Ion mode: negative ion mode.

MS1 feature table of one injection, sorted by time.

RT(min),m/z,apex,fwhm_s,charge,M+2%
19.23,676.972,1.6e3,16,-,-
19.25,361.070,1.5e4,16,1,29
19.25,713.117,1.3e4,12,1,40
19.25,687.171,1.2e4,12,1,-
19.25,461.069,1.1e4,21,1,-
19.25,741.165,1.1e4,12,1,-
19.25,185.550,1.0e4,16,2,-
19.25,162.547,1.0e4,16,2,-
19.25,999.280,9.5e3,11,1,-
19.25,325.598,8.1e3,11,-,-
19.25,163.040,7.8e3,14,-,-
19.25,696.186,7.5e3,19,1,-
19.25,699.214,7.4e3,12,1,-
19.25,387.015,7.4e3,16,-,-
19.25,433.021,7.3e3,16,-,-
19.25,939.493,6.7e3,16,1,21
19.25,871.165,6.4e3,12,1,70
19.25,689.153,6.4e3,14,1,-
19.25,735.147,5.8e3,12,1,-
19.25,709.154,5.1e3,12,-,-
19.25,108.365,4.6e3,14,-,-
19.25,706.230,4.6e3,16,1,-
19.25,1005.294,4.2e3,11,1,-
19.25,657.203,3.9e3,14,-,-
19.25,419.118,3.8e3,18,-,-
19.25,893.148,3.7e3,12,-,-
19.25,1021.261,3.6e3,9,-,-
19.25,217.067,3.4e3,11,-,-
19.25,405.020,3.4e3,19,-,-
19.25,635.033,3.1e3,21,-,-
19.25,336.590,3.0e3,11,-,-
19.25,377.107,3.0e3,21,-,-
19.25,339.596,2.9e3,12,-,-
19.25,409.046,2.8e3,19,-,-
19.25,895.146,2.6e3,14,-,-
19.25,769.160,2.4e3,19,-,-
19.25,606.987,2.3e3,15,-,-
19.25,376.074,2.2e3,57,-,-
19.25,915.317,2.1e3,9,-,-
19.25,637.030,2.0e3,21,-,-
19.25,1003.336,1.8e3,9,-,-
19.25,967.488,1.7e3,57,-,-
19.25,388.089,1.7e3,11,-,-
19.25,385.049,1.5e3,23,-,-
19.25,179.056,1.5e3,44,-,-
19.25,740.104,1.4e3,7,-,-
19.25,789.016,1.4e3,12,-,-
19.25,415.063,1.3e3,17,-,-
19.25,337.103,1.3e3,15,-,-
19.25,571.038,1.2e3,21,-,-
19.28,409.055,5.1e3,19,-,-
19.28,1155.426,5.1e3,16,1,-
19.28,705.226,4.9e3,14,-,-
19.28,123.700,3.7e3,17,-,-
19.28,741.113,3.4e3,21,-,-
19.28,389.014,3.3e3,16,-,-
19.28,196.541,3.2e3,19,-,-
19.28,219.966,3.1e3,653,-,-
19.28,571.100,2.6e3,12,-,-
19.28,529.056,2.4e3,23,-,-
19.28,763.143,2.4e3,19,-,-
19.28,803.135,2.4e3,14,-,-
19.28,759.115,2.3e3,9,-,-
19.28,612.225,2.2e3,23,-,-
19.28,781.104,2.1e3,12,-,-
19.28,727.209,1.9e3,18,-,-
19.28,629.016,1.9e3,23,-,-
19.28,591.027,1.8e3,21,-,-
19.28,505.157,1.8e3,17,-,-
19.28,1051.293,1.8e3,79,-,-
19.28,757.139,1.7e3,11,-,-
19.28,400.097,1.7e3,29,-,-
19.28,175.565,1.6e3,11,-,-
19.28,723.154,1.5e3,21,-,-
19.28,697.003,1.3e3,14,-,-
19.28,631.013,1.3e3,9,-,-
19.28,725.186,1.3e3,67,-,-
19.31,713.268,4.3e3,17,-,-
19.31,541.241,3.2e3,12,-,-
19.31,117.697,2.3e3,50,-,-
19.31,437.107,2.3e3,23,-,-
19.34,354.092,1.5e4,77,-,-
19.34,415.010,4.1e3,64,1,-
19.34,729.167,2.8e3,38,-,-
19.34,735.249,1.5e3,15,-,-
19.38,707.185,8.9e3,47,1,13
19.38,727.247,3.2e3,12,-,-
19.38,1265.989,1.6e3,28,-,-
19.41,375.070,9.9e3,77,-,-
19.41,191.056,9.8e3,72,1,-
19.41,573.059,8.8e3,77,-,-
19.41,176.544,4.2e3,75,2,-
19.41,215.140,3.9e3,15,-,-
19.45,575.055,5.3e3,75,1,-
19.45,741.263,2.9e3,28,-,-
19.45,341.088,2.4e3,17,-,-
19.45,595.168,2.3e3,13,-,-
19.45,596.044,1.8e3,39,-,-
19.45,609.133,1.6e3,16,-,-
19.45,482.998,1.3e3,35,-,-
